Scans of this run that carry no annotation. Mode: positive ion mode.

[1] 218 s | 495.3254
110.0768 310
120.0876 176
131.0755 261
156.0795 301
158.0799 166
171.9236 190
181.0865 168
183.1198 174
187.1441 179
213.1224 174
214.1175 258
223.1575 595
229.1559 299
237.1337 299
247.1440 163
251.1527 999
295.1389 176
299.1392 231
301.1779 163
318.2230 168
326.1259 182
339.6714 209
397.8024 187
429.6987 185
432.5094 171
440.2204 217
465.7290 171
495.3279 258

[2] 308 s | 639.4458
97.0559 109
120.0875 113
142.8457 111
150.1386 127
164.1550 113
185.1577 172
193.1243 125
222.1358 132
228.0726 108
229.1525 108
236.1622 116
238.1643 108
249.1884 184
287.1424 111
308.0989 111
313.2285 113
321.2223 116
337.2417 114
337.2643 128
343.2592 160
350.1588 114
355.2605 999
362.1780 123
373.2782 142
401.2664 123
408.7713 113
409.1779 121
418.1850 114

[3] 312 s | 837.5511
86.1063 69
110.0743 35
178.9872 37
229.1375 38
245.1850 35
320.2541 38
352.1853 35
352.8197 36
353.2562 56
354.2463 57
355.2744 43
369.1646 45
373.2711 53
374.2827 37
422.7299 35
424.3014 102
425.3003 40
427.2394 44
429.2585 410
429.3636 49
430.1714 36
430.2587 107
431.2763 999
432.2785 227
433.2809 49
447.2703 75
448.2730 69
449.2746 37

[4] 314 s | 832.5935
86.1119 133
114.8975 160
120.0863 133
157.0666 137
193.1658 139
335.2354 178
336.1176 168
353.2450 396
354.2496 183
355.2667 201
371.2603 334
373.2692 449
374.2744 217
389.2677 638
390.2719 250
391.2865 291
392.2863 140
407.2799 226
424.3051 554
425.3101 308
427.1759 178
429.2626 999
430.2627 152
431.2781 248
435.2412 131
447.2719 193
470.1357 131
630.4225 137

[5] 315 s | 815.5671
135.1227 56
159.1186 56
193.1221 91
233.1616 66
271.1706 168
272.1738 61
297.1785 96
311.2016 116
319.2405 79
335.2365 168
336.2405 58
337.2495 90
343.2569 54
353.2464 995
354.2484 158
355.2619 858
356.2672 309
371.2575 410
372.2626 110
373.2736 999
374.2760 295
375.2870 58
389.2680 644
390.2714 186
391.2832 298
392.2824 85
407.2806 133
408.2822 53

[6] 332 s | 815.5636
147.1177 62
157.8323 65
159.1214 72
189.1724 69
207.1173 73
216.1360 82
241.1831 68
247.1279 63
247.1668 95
265.1116 69
337.2481 75
353.2465 76
354.2622 75
355.2598 579
356.2662 203
371.2573 74
373.2725 999
373.3208 76
374.2732 246
389.2134 80
389.2615 88
407.1732 69
407.2801 131
423.0771 62
423.1303 91
429.2489 92
430.2461 63
524.2983 63

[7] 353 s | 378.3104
93.0736 136
95.0658 330
106.0679 115
110.9772 136
121.1376 173
122.0854 257
148.9098 109
157.0717 136
158.9106 109
175.1547 117
191.1627 127
209.1163 119
223.1533 148
226.1804 121
240.2641 167
269.8388 125
271.2054 121
296.1006 125
305.1510 138
305.2955 999
306.2967 339
317.2980 138
329.2382 115
332.3058 447
334.3190 289
337.2064 117
375.2278 111
378.3146 161

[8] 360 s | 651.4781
120.0810 127
122.1065 117
169.0684 101
189.1617 127
195.1102 117
229.1214 109
237.2206 111
260.1157 136
263.1598 214
324.0612 125
325.8026 140
335.2272 135
337.2323 999
337.2843 125
338.2390 241
339.2306 101
353.2307 107
365.1806 133
381.0840 113
391.2912 103
401.7686 111
408.2252 109
413.2627 156
456.2113 103
456.3557 113
497.3625 101
523.3116 135
633.3011 103

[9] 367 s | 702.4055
114.0364 130
116.1025 125
116.9436 136
193.1191 102
195.1353 109
201.1171 102
201.1679 100
202.0836 120
232.1385 111
234.1539 105
288.2015 118
299.1323 111
326.1941 109
333.1833 999
333.2397 105
334.1858 170
335.1854 136
380.9253 107
389.2966 107
391.2780 118
413.2331 125
417.9825 112
428.2454 168
434.2143 136
446.2652 128
543.3031 123
587.3520 146
639.7059 105

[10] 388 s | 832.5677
84.0477 155
129.1031 123
173.0305 120
179.0833 121
193.1551 127
195.0660 135
197.1369 118
224.2744 131
296.1351 120
299.2570 721
300.2595 168
307.2139 120
347.0603 120
379.2211 137
413.2646 127
422.2636 315
427.3463 200
431.7574 120
437.1895 384
438.1931 215
440.2772 999
441.2806 531
442.2959 243
443.1908 221
456.1694 120
605.2800 120
645.2989 120
726.3644 123

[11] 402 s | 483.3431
83.0539 134
96.0951 127
103.0398 155
109.1070 130
157.1019 111
163.1561 113
169.0480 132
191.1822 130
193.0834 116
203.1436 127
210.0663 132
233.0634 116
259.1681 123
278.1206 132
279.2322 116
295.2329 146
296.8884 109
341.1571 120
361.0261 183
379.0812 143
383.1558 113
393.2013 109
409.3432 123
424.1994 120
438.2794 113
441.1973 130
481.3279 125
483.3463 999

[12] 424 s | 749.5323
108.8765 165
143.1239 149
164.9277 191
180.9233 186
250.0900 144
256.1716 162
268.1370 152
268.1956 133
269.0851 180
293.2089 999
293.2957 186
294.2130 256
294.2577 183
310.2419 144
346.1793 133
353.2570 133
387.1578 154
397.2473 165
440.1868 152
479.3081 528
479.4094 152
498.3207 162
506.2104 146
520.7275 173
528.2938 167
555.2609 133
701.3865 136
708.0777 141

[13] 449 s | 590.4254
80.1044 90
89.0664 273
95.0903 94
101.0739 88
119.0563 88
148.0840 141
180.1040 426
181.1057 306
195.9693 88
197.0764 87
239.2519 97
253.1464 100
279.1122 91
290.1114 94
291.2362 112
292.2382 98
299.1380 138
300.0923 102
301.1539 999
302.1564 260
302.2588 90
303.1689 306
304.1672 162
311.2119 147
313.2753 127
322.0286 121
466.2352 98
479.2052 88

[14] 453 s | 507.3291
134.0711 115
138.0054 91
164.9222 96
176.0686 92
186.0957 94
196.0024 101
198.2154 84
207.1120 84
208.9782 120
223.1680 82
243.1196 187
244.0627 120
254.0822 87
280.2090 113
308.1200 120
323.1670 98
351.2346 94
354.2063 91
355.2509 129
365.2868 82
367.3103 91
373.6621 87
375.2392 96
429.3026 87
436.2873 101
498.0674 120
504.2797 84
507.3289 999

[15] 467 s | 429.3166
86.1083 113
91.0635 83
95.0941 118
97.1069 88
99.0834 116
107.0878 92
109.1060 110
113.0049 119
123.1189 96
135.0581 106
140.9775 108
160.1584 85
165.0936 263
166.0627 126
175.1179 88
175.1547 110
195.1185 98
211.0669 119
213.1600 119
215.1292 113
228.1458 103
251.9986 90
272.2605 119
309.2752 108
324.3266 100
342.1633 96
369.2107 95
429.3151 999

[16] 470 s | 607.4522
95.0940 64
142.9502 64
164.9337 73
205.1995 70
222.8830 63
278.2193 65
279.2319 65
295.2023 67
299.1353 69
305.1230 85
306.2595 78
322.2029 64
328.2431 75
334.3068 71
337.2373 202
349.2651 67
350.2639 106
350.2943 67
357.2355 97
373.0705 64
405.2903 67
430.1432 69
445.2136 64
449.7887 73
451.3246 93
463.2435 77
499.2392 69
607.4508 999

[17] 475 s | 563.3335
91.0617 120
94.0312 145
95.0904 127
120.9716 147
123.1191 125
131.0756 147
135.1230 123
145.0896 999
155.0110 191
155.0433 153
176.9934 129
183.0984 131
185.9850 116
195.0161 129
205.1573 125
225.0731 147
227.0905 123
241.1683 131
292.2486 112
293.2076 226
304.2528 169
321.2412 182
322.2480 125
327.2256 112
339.2762 118
344.2334 136
351.2615 140
501.3212 134

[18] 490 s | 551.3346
88.0428 118
95.0922 135
98.9898 113
116.0767 135
131.0734 999
132.0780 180
137.0009 133
155.0128 357
164.9406 139
168.9367 124
184.0812 154
193.0251 122
205.0403 143
211.0444 128
213.0382 145
227.1681 118
240.1628 116
244.8990 126
267.0605 237
291.1211 120
301.7542 158
313.2673 120
347.1935 139
359.2526 122
368.1116 113
463.3596 124
539.2840 145
548.3045 137

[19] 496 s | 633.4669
123.1210 122
142.9454 132
164.9306 179
167.9870 149
195.0045 130
227.1318 110
249.0659 120
297.1753 108
298.1527 149
299.0595 122
301.1773 106
303.1884 104
319.2241 171
323.8819 100
333.1700 106
337.0968 146
337.1785 155
337.2339 999
338.2352 161
347.2522 177
355.2244 120
371.2373 104
478.1778 106
493.2565 122
533.6706 140
547.3917 114
630.4572 100
633.4640 189

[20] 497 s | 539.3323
80.9550 85
89.0652 120
90.9041 91
97.1127 84
137.0041 98
143.0096 100
145.0894 999
146.0947 319
149.1304 88
149.1547 98
155.0137 329
156.0245 101
159.0959 87
225.0519 171
229.0462 135
241.0812 100
253.1734 83
281.0771 150
282.0819 145
287.1423 84
297.2883 87
313.2316 93
329.8476 83
337.3666 104
347.1929 83
471.3560 101
475.3478 97
523.4201 87

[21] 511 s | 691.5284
125.0718 110
221.2293 115
239.2396 369
241.0257 120
281.0913 124
293.2136 119
313.2727 545
351.2643 166
353.2632 138
354.2722 166
357.1978 198
359.1201 112
359.2086 112
359.2594 234
360.2500 138
361.2687 999
362.2717 347
363.2470 308
363.2872 539
363.3516 128
364.2563 182
379.2674 186
387.2071 136
405.2103 218
461.2481 131
479.2531 352
480.2414 175
691.5273 788

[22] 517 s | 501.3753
80.9533 84
118.0919 78
130.0533 80
158.9707 80
165.0246 72
181.1291 99
189.1753 124
195.1018 78
201.1084 82
210.1004 72
217.0840 75
218.1147 75
221.0913 84
223.0968 72
234.0958 78
248.9814 78
315.2145 80
343.2119 78
345.2772 78
361.1915 84
380.0175 74
394.2417 91
403.1523 75
424.9644 75
461.3075 87
463.3167 161
499.2882 74
501.3769 999

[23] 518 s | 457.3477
93.0717 80
99.0854 70
130.0556 63
133.0146 84
150.1008 63
161.8255 69
162.0244 101
163.1152 69
165.0930 96
166.1007 61
167.1561 63
182.1096 59
183.1169 80
189.0032 70
191.0033 69
203.1433 93
206.1290 63
209.0761 65
270.1916 69
278.2560 61
279.2550 60
321.2526 77
331.1490 72
397.1522 59
401.3425 60
409.2782 61
432.1206 74
457.3495 999

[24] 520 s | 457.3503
107.0879 144
118.0942 135
135.0860 125
135.1156 119
137.0964 119
140.0775 116
147.1301 137
151.8153 123
173.1481 139
177.1229 141
189.0088 128
189.0908 116
189.1673 114
191.0035 119
205.0859 110
217.9257 119
219.1363 128
230.1982 139
233.1633 144
245.1636 110
253.1392 119
301.2815 125
325.2148 130
326.1618 112
367.1361 166
423.2825 119
424.3096 114
457.3480 999

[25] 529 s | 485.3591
99.0496 147
106.0636 130
109.1058 137
121.1036 154
175.0518 188
177.1642 132
178.1742 166
181.1074 147
187.1546 117
189.1427 137
201.1626 169
202.1723 177
204.1868 124
225.1528 122
228.9447 139
229.2035 130
285.2288 124
288.0422 130
291.2392 135
301.2083 139
309.1882 137
371.1491 137
371.2525 137
389.3427 130
391.3358 128
409.3444 181
483.3423 139
485.3589 999

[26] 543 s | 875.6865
54.0209 91
101.0677 156
153.9409 86
164.9453 94
177.1145 97
184.0701 138
227.0449 126
277.3180 96
351.2381 83
405.3340 86
407.2974 91
413.2604 91
445.4314 89
449.3360 999
450.3468 221
451.3514 161
466.2729 83
467.3458 991
468.3525 608
469.3527 104
489.3218 99
495.9974 83
503.3512 86
569.0178 89
579.3875 84
597.3186 92
782.5751 84
785.7034 96

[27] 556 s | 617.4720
93.0754 70
99.0457 62
133.0877 137
167.1147 83
177.1092 74
223.1470 74
236.0918 73
237.0518 68
248.1099 66
257.0308 74
308.3258 67
319.2213 576
320.2264 245
321.2374 999
322.2408 183
323.2382 72
329.1547 76
333.2824 78
335.2158 108
343.1930 75
351.1039 73
381.2952 76
461.2600 65
478.0037 81
498.2754 70
615.2468 74
615.5904 89
617.4784 151

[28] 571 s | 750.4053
124.0958 152
125.9828 166
133.0857 182
137.0195 152
155.0901 174
182.1526 160
186.1312 182
189.0141 193
203.1433 155
233.1147 168
264.2679 168
293.1290 149
294.2224 174
307.2904 187
359.2752 198
421.3133 168
447.3245 182
537.3849 228
537.4482 160
538.3945 187
547.3553 149
689.4871 157
709.3810 999
710.3881 339
711.3754 459
711.4869 201
712.3802 231
746.4772 149

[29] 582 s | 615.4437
89.0658 125
131.0883 104
158.1097 90
197.0752 93
199.0923 104
240.9601 114
261.1971 99
263.9317 85
265.1441 93
272.9889 87
279.2287 87
323.1455 85
330.2486 93
331.1197 88
349.2704 118
391.8810 139
431.3025 106
458.9537 87
467.1837 93
469.3473 90
481.2736 114
483.3559 106
521.2443 92
577.3417 88
612.4188 97
613.3173 180
613.3647 111
615.4427 999

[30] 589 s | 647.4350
94.9585 172
103.0659 177
123.1255 169
132.1056 379
133.0879 157
163.1050 174
187.0787 159
193.1438 164
223.0946 284
262.1404 259
265.2717 179
280.1126 164
280.1543 321
281.1582 212
289.7151 172
298.1705 224
302.1444 164
347.1741 172
415.1786 169
474.2849 366
475.2855 276
526.3835 292
534.3088 259
586.4073 961
587.4058 297
590.3887 219
645.4283 164
647.4399 999

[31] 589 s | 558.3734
107.0549 287
122.1087 178
163.1138 250
166.0964 209
197.0827 295
200.1118 228
206.1203 178
216.1012 189
233.0538 250
234.1141 306
236.1296 434
240.1380 206
241.2018 181
254.1378 412
255.1401 217
277.1240 195
293.2071 178
303.1653 237
304.1779 189
305.1727 220
388.2440 440
448.2633 259
449.2644 200
500.3687 999
501.3712 206
543.3026 200
555.3636 178
558.3779 256

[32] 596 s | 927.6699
115.0808 60
186.1365 88
206.8887 79
279.2250 56
284.0018 60
298.0843 51
302.8150 68
307.2274 54
409.2137 57
411.1743 60
413.2681 129
464.3401 44
473.4000 55
483.8633 57
523.3570 47
533.1936 84
537.3942 999
538.3972 251
538.4537 116
539.3954 90
540.3874 57
540.4243 61
600.6226 84
865.6361 47
901.7154 58
923.0067 47
923.9995 47
925.6546 91

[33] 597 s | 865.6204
89.0622 127
145.0686 109
185.1237 109
203.1320 116
291.2127 83
305.1720 92
329.2275 114
335.2202 90
342.3397 114
368.8710 87
385.2790 105
413.2703 194
421.2359 85
426.9998 103
471.3985 90
473.3486 98
475.3167 121
475.4008 89
476.3685 83
477.3314 85
477.3748 110
489.4152 105
537.4171 114
540.3278 109
660.1891 98
694.4863 94
863.6145 90
865.6218 999

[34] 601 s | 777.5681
110.0765 114
117.1004 190
131.0390 103
138.0638 101
142.9479 131
197.0809 122
233.0326 107
235.1249 122
252.0995 166
276.0157 126
286.1834 116
344.9228 103
354.2140 120
370.1929 133
371.1535 103
376.1756 131
388.2967 124
389.2570 126
413.2638 105
441.3259 120
513.3463 107
517.2856 116
613.3705 122
637.5302 122
645.3739 143
737.2690 116
774.6144 118
777.5704 999

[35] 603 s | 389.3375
89.0631 171
97.0677 141
112.0770 119
121.0281 112
135.1204 112
149.0270 999
150.0273 146
157.0268 92
184.8937 112
212.1018 108
259.0235 101
287.1425 115
288.2551 126
296.3228 126
307.2273 103
312.2229 108
318.2970 184
332.1696 112
341.2002 110
345.2328 99
345.2771 99
354.3634 108
358.2131 101
367.1964 130
387.1936 180
387.2513 130
387.3106 135
387.3531 101

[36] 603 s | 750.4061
85.0894 95
86.1008 107
126.0563 87
136.0555 104
142.0794 112
199.1119 93
229.0412 95
269.2218 87
306.3186 99
349.1626 89
359.2560 123
361.2953 112
377.2017 85
392.2824 89
415.2756 95
432.3889 98
531.5605 98
539.7958 107
542.0983 101
621.0644 93
709.3771 999
709.6771 98
710.2580 107
710.3845 466
710.7402 89
711.3792 474
712.3755 196
748.5707 95

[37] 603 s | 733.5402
85.1114 116
91.0672 105
98.9904 127
117.0982 83
161.1156 81
166.1039 105
177.0802 103
184.0745 399
185.0761 85
185.1181 88
231.1061 86
234.8902 92
238.1183 89
244.8521 102
250.0741 86
258.1157 88
313.9464 88
351.2123 89
359.2899 83
361.2859 124
381.2590 108
381.3011 119
385.1809 86
427.2211 94
451.2232 99
566.7823 85
730.4942 89
733.5386 999

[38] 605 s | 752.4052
117.0940 111
123.0462 104
144.0863 126
148.9827 119
165.0988 93
172.1216 98
235.0672 102
242.8471 121
243.2159 93
244.1654 118
253.1264 91
285.8239 100
292.1700 95
315.1983 97
327.0022 109
359.2187 163
388.2695 100
421.1705 121
518.3489 104
525.2736 104
689.6384 95
697.4858 111
709.3790 999
710.3795 502
711.3834 683
712.3815 316
713.3835 176
750.4399 162

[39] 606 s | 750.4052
107.9678 63
135.0835 87
137.0613 87
170.1271 84
195.0990 65
219.0536 79
270.1326 69
303.1436 66
325.1318 65
330.2848 66
389.3078 76
412.8972 75
435.2209 72
440.2448 65
443.3241 71
485.3028 67
551.2667 79
579.1010 79
593.4099 75
633.4910 74
709.3763 999
710.3812 256
711.3793 450
711.8218 82
712.3843 179
747.4509 75
747.5324 70
750.3939 102

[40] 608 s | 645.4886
119.0962 98
124.0934 100
129.8425 100
133.0878 110
177.1437 90
184.8909 107
189.1669 92
193.1215 103
271.1625 107
282.1354 95
284.9135 131
291.2258 118
310.1819 108
313.3091 95
316.0030 93
357.1566 98
365.1385 112
371.1723 103
375.2891 102
429.3684 103
441.2839 92
445.3603 102
483.1548 92
528.3389 92
596.5952 97
643.4554 169
643.5286 95
645.4890 999

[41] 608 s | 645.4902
91.0635 47
109.0654 58
133.0858 47
135.0536 51
137.0615 60
138.9060 49
153.0940 52
183.1278 67
204.1845 47
217.1107 54
233.1785 49
273.0977 48
277.2061 61
279.1224 60
286.2241 52
329.1555 51
336.3495 52
347.1216 55
355.3788 56
371.2113 47
419.1904 53
429.2744 50
474.4348 48
533.4054 57
566.4473 49
587.4213 49
642.4238 51
645.4923 999

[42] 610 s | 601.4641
95.0885 73
121.1050 65
133.0056 68
134.0991 89
135.0960 89
136.0836 65
137.1360 67
150.1083 65
164.9254 81
175.1155 89
179.0940 82
184.8941 69
189.1128 70
197.1371 73
203.0246 75
213.0094 74
227.1355 88
269.1800 80
280.1597 80
315.2905 65
350.3196 68
373.1982 68
433.3205 81
457.2997 68
487.0527 87
495.5077 69
599.5244 75
601.4667 999

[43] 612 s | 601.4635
103.0842 115
124.0914 101
136.0859 96
139.0420 123
155.0581 103
245.1139 93
257.2451 88
284.0056 140
287.1127 93
318.0424 98
333.2761 101
336.1309 105
355.2515 88
359.1361 90
374.3048 88
385.0256 105
391.3153 98
399.2749 95
405.2791 128
420.7957 103
431.3116 103
521.4541 93
541.3359 95
565.4544 95
598.3031 91
599.3027 110
599.4559 188
601.4669 999

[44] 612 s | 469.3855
95.0904 153
109.1111 162
124.0892 120
125.0276 106
133.1019 160
180.0726 124
182.8886 124
234.0658 111
243.0023 113
265.1317 122
267.2754 109
278.1768 106
282.1361 113
285.1054 109
288.1005 113
299.1599 135
300.3301 106
327.1643 131
333.1310 120
334.2530 140
339.3749 106
343.1241 126
347.2197 153
387.1622 109
387.3304 146
425.2070 168
435.2756 151
469.3858 999

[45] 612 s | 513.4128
83.0140 51
86.0400 50
89.0096 48
99.0973 58
101.0639 53
111.0945 50
129.1098 59
163.1101 47
172.1164 63
193.0362 56
217.0842 88
229.1829 48
263.1252 49
271.1564 51
278.1865 58
283.2789 53
285.2999 48
298.1635 53
328.1067 51
335.2950 54
348.9216 55
349.2670 50
395.2294 59
473.6555 53
497.4558 66
509.9203 48
511.3938 103
513.4114 999

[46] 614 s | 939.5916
293.1388 51
303.1747 60
339.1142 47
343.1344 55
402.8887 48
413.0950 47
415.1743 80
471.2320 99
472.2398 80
516.9869 58
527.3033 85
528.3174 47
529.3068 57
602.8799 50
620.2806 48
637.2838 81
638.2966 89
640.4240 71
675.3597 49
676.3489 130
693.3531 73
695.3393 64
749.4171 94
750.4288 115
769.5070 62
822.3445 46
935.6255 66
939.5920 999

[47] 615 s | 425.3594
95.0864 74
107.0919 60
109.1027 74
121.1070 87
133.0628 74
179.1097 96
179.1443 60
189.1699 72
209.1192 66
247.1344 59
251.0938 73
256.1143 79
257.1014 73
269.1340 60
305.1024 70
313.2356 70
321.2013 90
323.1458 63
323.1780 79
324.3297 62
325.3289 76
327.1280 104
345.7467 70
385.1656 63
391.2166 82
423.1268 96
423.3926 70
425.3579 999

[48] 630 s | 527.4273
83.0684 115
135.1160 125
137.1336 125
190.9011 275
193.0888 115
197.2235 160
215.0711 123
223.0912 128
225.0729 130
227.2042 132
236.7832 115
240.2676 130
282.2328 156
289.1202 128
295.1474 138
299.2458 156
300.2955 147
359.1285 156
367.1133 112
405.2870 149
415.2115 117
441.8736 123
471.3744 119
524.3790 158
525.2693 145
525.3058 130
525.4030 130
527.4260 999

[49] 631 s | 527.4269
90.9838 131
107.9741 145
111.0462 149
123.1189 126
137.0986 170
140.0703 119
149.0748 122
149.1344 163
159.1187 140
177.0195 126
182.1310 110
203.1432 133
207.1318 126
216.9289 119
229.0444 115
231.2094 168
233.0629 113
311.1492 117
312.1739 126
341.1528 186
351.1156 119
359.2034 149
369.3252 149
431.2532 129
465.3640 126
525.2850 400
525.5877 117
527.4265 999

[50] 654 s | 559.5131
115.1020 136
120.9690 138
124.0882 140
133.0901 136
145.1018 142
163.0769 124
164.9198 122
190.9042 124
198.0810 118
209.0671 124
215.0677 122
288.1402 124
294.9350 138
296.0147 151
298.1458 138
300.6980 131
325.1746 136
327.2245 124
349.1810 127
441.3170 131
488.4253 154
515.3022 124
552.3045 129
556.4700 122
557.4174 210
557.4463 149
557.5444 122
559.5132 999

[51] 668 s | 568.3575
86.0362 157
98.0649 138
107.9739 170
131.9231 182
160.0488 216
167.0504 144
172.0829 919
199.0949 138
214.0875 195
280.1854 136
282.2805 643
283.2796 246
284.2929 140
310.2577 656
310.3085 371
311.3079 176
312.2973 142
331.1134 414
332.1184 240
392.0930 144
409.3216 626
410.3276 303
411.3248 153
473.0274 148
503.4402 155
522.3683 144
523.3738 227
568.3592 999

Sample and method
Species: Mus musculus
Acquired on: maXis
Preparation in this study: Tissue and swab extracts in ethanol-water (9:1) or methanol-water (1:1) with sulfa drug internal standards; reverse phase C18 LC-MS, ESI positive, maXis impact HD QTOF.
Sample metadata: genotype: specific pathogen free; method: extraction methanol-water (1:1); C18 positive ESI; health: healthy; sex: female; extract: methanol-water (1:1)
Study: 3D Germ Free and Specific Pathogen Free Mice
